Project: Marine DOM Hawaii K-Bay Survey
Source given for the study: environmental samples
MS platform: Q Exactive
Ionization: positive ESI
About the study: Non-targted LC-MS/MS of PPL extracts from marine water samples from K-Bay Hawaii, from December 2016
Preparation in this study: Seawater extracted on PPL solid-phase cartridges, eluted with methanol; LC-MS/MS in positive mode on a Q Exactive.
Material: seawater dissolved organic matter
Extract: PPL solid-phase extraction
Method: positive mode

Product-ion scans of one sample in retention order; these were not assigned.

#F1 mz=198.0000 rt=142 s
78.9972[3]
97.0076[14]
106.9919[46]
125.0025[100]
156.9744[5]
158.0029[51]
174.9849[79]
175.9846[5]
176.0133[30]
179.9902[3]
198.0008[28]

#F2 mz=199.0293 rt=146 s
78.9971[4]
88.9684[2]
97.0076[17]
106.9919[44]
125.0025[100]
128.9506[12]
135.9452[5]
146.9612[10]
148.0184[2]
153.9558[3]
158.0029[48]
158.9606[4]
159.0063[3]
174.9848[4]
175.9849[4]
176.0133[32]
176.9810[28]
194.9910[5]

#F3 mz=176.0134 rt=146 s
78.9972[5]
97.0076[22]
106.9919[42]
125.0024[100]
128.9506[4]
130.0077[2]
146.9612[3]
148.0184[4]
158.0029[24]
176.0133[15]

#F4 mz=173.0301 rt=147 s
97.0076[3]
99.0033[12]
122.0192[59]
132.0035[20]
150.0142[100]
151.0179[5]
173.0299[2]

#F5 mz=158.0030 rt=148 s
78.9971[10]
97.0075[39]
106.9918[45]
125.0023[100]
128.9504[3]
148.0183[2]

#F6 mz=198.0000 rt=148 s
78.9972[4]
97.0076[14]
106.9920[44]
125.0025[100]
148.0185[2]
156.9745[5]
158.0030[50]
174.9850[77]
175.9847[5]
176.0133[31]
179.9901[3]
198.0008[25]

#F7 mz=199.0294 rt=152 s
78.9972[4]
97.0076[16]
106.9919[45]
125.0025[100]
128.9507[12]
135.9454[5]
146.9613[9]
148.0183[2]
153.9559[3]
158.0029[46]
158.9606[4]
159.0067[2]
174.9850[4]
175.9849[4]
176.0133[29]
176.9810[27]
194.9911[5]

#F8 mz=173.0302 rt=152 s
97.0075[2]
99.0032[10]
122.0192[60]
132.0036[20]
150.0142[100]
151.0178[5]

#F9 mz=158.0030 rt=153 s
78.9971[11]
97.0075[41]
106.9918[46]
125.0023[100]
128.9505[3]
148.0183[2]

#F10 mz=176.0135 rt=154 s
78.9972[5]
97.0076[23]
106.9919[42]
125.0025[100]
128.9507[4]
130.0079[2]
135.9454[2]
146.9614[3]
148.0185[4]
158.0030[23]
176.0134[15]

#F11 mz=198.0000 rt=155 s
78.9972[4]
97.0076[14]
106.9919[45]
125.0025[100]
148.0183[2]
156.9744[5]
158.0029[51]
174.9849[68]
175.9849[4]
176.0133[32]
179.9906[2]
198.0008[23]

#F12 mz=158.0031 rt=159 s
78.9972[10]
97.0076[40]
106.9919[45]
125.0024[100]
128.9505[3]
148.0183[2]

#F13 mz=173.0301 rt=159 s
97.0076[3]
99.0033[12]
122.0192[61]
132.0036[20]
150.0142[100]
151.0179[5]
173.0301[2]

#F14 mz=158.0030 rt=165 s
78.9971[11]
97.0076[41]
106.9919[45]
125.0024[100]
128.9505[2]
148.0183[2]

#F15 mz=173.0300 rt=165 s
97.0076[3]
99.0032[11]
122.0192[62]
132.0035[19]
150.0142[100]
151.0179[5]
173.0299[2]

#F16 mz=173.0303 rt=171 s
97.0076[3]
99.0033[11]
122.0193[61]
132.0037[21]
146.0602[3]
150.0143[100]
151.0181[5]
173.0302[2]

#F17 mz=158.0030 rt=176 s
78.9972[11]
97.0076[40]
106.9919[45]
125.0024[100]
128.9505[2]
148.0184[2]

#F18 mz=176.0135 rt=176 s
78.9972[5]
97.0076[22]
106.9920[43]
125.0025[100]
128.9507[4]
130.0079[2]
146.9613[3]
148.0184[4]
158.0029[24]
176.0134[15]

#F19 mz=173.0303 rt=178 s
97.0076[3]
99.0033[11]
122.0192[61]
132.0036[20]
146.0601[4]
150.0142[100]
151.0178[4]
173.0299[2]

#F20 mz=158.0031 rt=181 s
78.9972[11]
97.0076[41]
106.9919[45]
125.0024[100]
128.9505[2]
148.0184[2]

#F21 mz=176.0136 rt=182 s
78.9972[5]
97.0077[23]
106.9920[41]
125.0026[100]
128.9507[3]
130.0079[2]
146.9614[3]
148.0186[4]
158.0030[24]
176.0135[17]

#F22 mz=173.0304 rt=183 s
97.0078[3]
99.0033[12]
122.0193[64]
132.0036[20]
146.0600[3]
150.0143[100]
151.0183[4]
173.0301[2]

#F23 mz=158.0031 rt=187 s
78.9972[10]
97.0076[38]
106.9919[44]
125.0025[100]
128.9506[2]
148.0185[2]

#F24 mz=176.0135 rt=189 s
78.9972[5]
97.0077[23]
106.9920[41]
125.0025[100]
128.9507[4]
130.0079[2]
146.9612[3]
148.0185[4]
158.0030[24]
176.0135[15]

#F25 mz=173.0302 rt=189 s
97.0076[3]
99.0033[12]
111.0805[3]
122.0192[60]
128.1069[3]
132.0035[19]
139.0753[5]
150.0142[100]
151.0179[5]
156.1019[5]
173.0298[2]

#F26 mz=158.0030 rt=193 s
78.9971[10]
97.0075[40]
106.9918[45]
125.0024[100]
128.9505[2]
148.0183[2]

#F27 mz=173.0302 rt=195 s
97.0076[3]
99.0033[12]
122.0192[61]
132.0035[21]
150.0142[100]
151.0179[5]
173.0301[2]

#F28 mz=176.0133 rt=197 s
78.9972[5]
97.0076[23]
106.9919[41]
125.0025[100]
128.9507[4]
130.0078[2]
146.9612[3]
148.0185[4]
158.0029[23]
176.0133[15]

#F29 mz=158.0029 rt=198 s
78.9972[9]
97.0076[39]
106.9919[43]
125.0024[100]
128.9505[3]
148.0184[3]

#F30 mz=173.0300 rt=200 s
97.0076[3]
99.0032[11]
104.0084[2]
122.0192[59]
132.0035[20]
150.0142[100]
151.0180[4]
156.1019[2]
173.0302[2]

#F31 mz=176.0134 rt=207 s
78.9972[5]
97.0076[24]
106.9919[41]
125.0025[100]
128.9506[3]
130.0079[2]
146.9613[3]
148.0185[4]
158.0029[23]
176.0134[15]

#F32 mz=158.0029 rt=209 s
78.9971[10]
97.0076[41]
106.9919[44]
125.0024[100]
128.9505[2]
148.0183[2]

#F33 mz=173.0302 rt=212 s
97.0075[2]
99.0032[11]
104.0084[2]
122.0192[60]
132.0035[20]
150.0141[100]
151.0177[5]
173.0300[2]

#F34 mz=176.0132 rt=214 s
78.9972[5]
97.0076[23]
106.9920[42]
125.0025[100]
128.9506[3]
130.0079[2]
146.9613[3]
148.0184[4]
158.0029[23]
176.0134[16]

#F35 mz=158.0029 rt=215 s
78.9972[10]
97.0076[41]
106.9919[44]
125.0024[100]
128.9505[2]
148.0183[3]

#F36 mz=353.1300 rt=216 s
159.1168[44]
164.0704[42]
189.0908[47]
199.1119[50]
201.0908[57]
215.1053[56]
229.0861[42]
243.1020[46]
247.0975[42]
261.1126[43]
271.1329[51]
289.1085[47]
290.1027[54]
290.1412[46]
307.1145[55]
308.1145[49]
309.1442[59]
317.1393[42]
335.1177[91]
336.1062[86]
336.1470[100]
337.1309[48]

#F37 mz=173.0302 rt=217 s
97.0076[3]
99.0033[11]
122.0192[61]
132.0036[20]
150.0142[100]
151.0179[5]

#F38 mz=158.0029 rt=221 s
78.9972[9]
97.0076[39]
106.9919[43]
125.0024[100]
128.9505[2]
148.0184[2]

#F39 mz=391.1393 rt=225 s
149.0234[100]
150.0269[9]
167.0336[12]
339.1051[2]
373.1290[4]
374.1266[3]
374.1633[3]
391.1386[20]

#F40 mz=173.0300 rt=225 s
97.0076[3]
99.0032[12]
122.0192[60]
132.0035[20]
150.0142[100]
151.0181[4]
173.0300[2]

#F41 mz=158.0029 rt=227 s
78.9972[10]
97.0076[40]
106.9919[44]
125.0024[100]
128.9505[2]
148.0183[3]

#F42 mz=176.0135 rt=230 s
78.9972[5]
97.0076[24]
106.9919[42]
125.0025[100]
128.9506[3]
130.0079[2]
146.9611[2]
148.0184[4]
158.0029[23]
176.0134[15]

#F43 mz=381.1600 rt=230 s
227.1071[37]
229.1228[32]
257.1174[33]
271.1326[31]
273.1123[32]
301.1061[36]
301.1439[31]
317.1388[45]
318.1357[35]
319.1185[37]
335.1144[32]
336.1456[36]
345.1348[34]
346.1306[39]
347.1119[32]
347.1506[32]
363.1488[57]
364.1036[36]
364.1402[78]
365.1248[38]
365.1596[31]
381.1548[100]

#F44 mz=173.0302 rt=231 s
97.0076[3]
99.0033[11]
122.0192[60]
132.0036[20]
150.0142[100]
151.0180[4]
173.0301[3]

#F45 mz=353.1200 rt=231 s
107.0856[39]
173.0961[40]
201.0907[43]
203.1075[51]
217.1229[39]
243.1008[39]
261.1135[41]
273.1122[43]
289.1080[49]
290.1404[51]
291.1285[43]
308.1506[42]
309.1426[44]
317.1395[52]
318.1361[47]
319.1183[43]
335.1151[70]
335.1565[52]
336.1071[67]
336.1456[94]
337.1293[51]
353.1154[100]

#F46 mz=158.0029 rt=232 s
78.9972[10]
97.0076[41]
106.9919[43]
125.0024[100]
128.9505[2]
148.0184[3]

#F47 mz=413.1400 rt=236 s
187.1115[32]
189.0912[40]
215.1063[36]
241.1219[32]
243.1012[38]
269.1166[34]
287.1271[44]
289.1060[41]
315.1219[71]
333.0966[40]
333.1328[79]
343.1184[37]
351.1062[37]
351.1425[47]
361.1274[87]
361.1660[33]
377.1246[36]
378.1208[48]
379.0956[56]
379.1415[100]
395.1380[36]
397.1541[48]

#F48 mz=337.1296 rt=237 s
145.1014[19]
157.1013[20]
159.1168[21]
171.1167[21]
185.0963[20]
189.0914[20]
203.1065[23]
245.1172[24]
273.1120[32]
274.1084[20]
291.1259[28]
292.1194[28]
293.1495[32]
301.1073[22]
302.1024[19]
302.1392[18]
319.1209[46]
319.1589[20]
320.1146[47]
320.1495[44]
321.1390[20]
337.1288[100]

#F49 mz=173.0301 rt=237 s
97.0077[3]
99.0033[11]
122.0192[61]
132.0035[20]
150.0142[100]
151.0179[4]
173.0300[3]

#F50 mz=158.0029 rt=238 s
78.9972[10]
97.0076[41]
106.9919[46]
125.0024[100]
128.9505[2]
148.0183[3]

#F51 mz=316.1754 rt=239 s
83.0492[39]
95.0854[45]
109.0647[45]
119.0858[42]
121.0648[46]
133.1010[37]
135.0804[50]
143.0853[38]
149.0961[38]
173.0958[37]
189.0908[47]
191.1068[36]
197.0962[38]
199.1111[43]
207.1013[36]
211.1123[39]
214.9703[88]
215.1076[47]
235.0959[88]
253.1046[43]
281.1021[100]
285.0854[50]

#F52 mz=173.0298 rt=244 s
97.0076[3]
99.0033[11]
122.0192[62]
132.0036[20]
150.0142[100]
151.0180[5]
160.0968[2]
173.0299[2]

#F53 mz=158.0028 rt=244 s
78.9972[9]
97.0076[40]
106.9919[44]
125.0024[100]
128.9505[2]
148.0184[3]

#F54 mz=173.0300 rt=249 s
97.0076[3]
99.0032[11]
122.0192[60]
132.0035[20]
150.0142[100]
151.0180[4]
173.0299[2]

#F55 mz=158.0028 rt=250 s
78.9972[10]
97.0076[40]
106.9919[45]
125.0024[100]
128.9505[2]
148.0183[3]

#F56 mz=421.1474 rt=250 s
107.0857[9]
157.1013[7]
171.1166[9]
173.0962[8]
195.1172[7]
201.0914[9]
215.1057[7]
269.1171[8]
287.1263[15]
339.1228[15]
341.1392[14]
357.1350[20]
359.1491[20]
375.1462[7]
376.1435[7]
377.1690[8]
385.1286[9]
403.1385[21]
403.1802[13]
404.1357[21]
404.1800[13]
421.1465[100]

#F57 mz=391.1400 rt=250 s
95.0487[2]
149.0234[100]
150.0265[9]
151.0752[3]
165.0897[2]
167.0338[10]
189.0907[3]
327.1227[3]
346.1322[3]
373.1286[3]
373.1699[3]
374.1267[3]
374.1642[3]
391.1349[21]

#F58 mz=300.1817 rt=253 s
86.0964[6]
95.0492[4]
95.0856[4]
109.0650[3]
116.1069[3]
121.1009[3]
123.0806[2]
151.0391[5]
159.0440[4]
163.0757[2]
180.1383[3]
190.1223[5]
208.1334[10]
236.9498[3]
237.1123[4]
244.9495[9]
256.0966[5]
265.1063[5]
265.1431[3]
268.1540[100]
269.1576[19]
272.9443[13]

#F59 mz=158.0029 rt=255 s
78.9972[10]
97.0076[40]
106.9919[44]
125.0024[100]
128.9505[2]
148.0183[2]

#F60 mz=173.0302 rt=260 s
97.0076[3]
99.0033[11]
122.0193[61]
132.0036[20]
150.0143[100]
151.0181[5]
173.0302[2]

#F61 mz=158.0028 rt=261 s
78.9972[10]
97.0076[40]
106.9919[43]
125.0025[100]
128.9506[2]
148.0184[3]

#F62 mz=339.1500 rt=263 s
157.1014[44]
159.0806[40]
159.1171[42]
173.0961[48]
187.1116[48]
189.0910[38]
191.1072[40]
201.0907[42]
215.1069[47]
229.1220[54]
231.1385[38]
233.1173[41]
257.1172[48]
275.1286[52]
276.1240[51]
277.1435[44]
293.1395[40]
294.1346[63]
303.1225[57]
321.1356[64]
322.1306[100]
323.1502[66]

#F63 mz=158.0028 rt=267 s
78.9971[11]
97.0076[41]
106.9919[44]
125.0024[100]
128.9505[2]
148.0183[2]
